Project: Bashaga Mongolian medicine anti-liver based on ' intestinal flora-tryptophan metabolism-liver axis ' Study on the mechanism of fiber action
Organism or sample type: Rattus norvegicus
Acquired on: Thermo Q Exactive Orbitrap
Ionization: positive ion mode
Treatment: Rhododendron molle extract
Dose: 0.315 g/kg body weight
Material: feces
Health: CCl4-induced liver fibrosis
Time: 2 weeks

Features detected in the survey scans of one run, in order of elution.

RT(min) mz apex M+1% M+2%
1.22 128.0145 2.0e6 - -
1.22 318.9081 1.6e6 25 -
1.22 230.9275 1.0e6 - -
1.22 244.9467 9.8e5 - -
1.22 109.0764 9.1e5 - -
1.22 249.9254 5.9e5 - -
1.22 317.9003 4.5e5 - -
1.22 126.9898 4.4e5 - -
1.22 133.0165 4.2e5 - -
1.22 146.9965 3.9e5 - -
1.22 237.9712 3.5e5 - -
1.22 176.9330 3.0e5 - -
1.22 248.9380 2.7e5 - -
1.22 133.0345 2.1e5 - -
1.22 158.0118 1.8e5 - -
1.25 126.1028 1.7e6 - -
1.25 133.0972 1.2e6 - -
1.25 129.1023 9.1e5 - -
1.25 228.6136 2.7e5 - -
1.25 304.8526 2.4e5 - -
1.25 131.1292 2.3e5 - -
1.25 151.0271 2.0e5 - -
1.29 129.1387 1.8e6 - -
1.29 215.0877 1.3e6 - -
1.29 301.0730 7.5e5 - -
1.29 161.1285 5.6e5 - -
1.29 333.0228 3.4e5 - -
1.29 147.1492 2.8e5 - -
1.29 215.1501 2.7e5 - -
1.29 130.1227 2.1e5 - -
1.33 171.1492 1.7e6 - -
1.33 139.9147 1.5e6 - -
1.33 239.1502 1.4e6 12 -
1.33 227.1156 1.4e6 - -
1.33 317.1148 6.0e5 - -
1.33 198.0868 5.7e5 - -
1.33 290.2072 4.1e5 - -
1.33 247.0375 3.7e5 - -
1.33 191.1390 2.9e5 - -
1.36 156.0769 1.7e6 - -
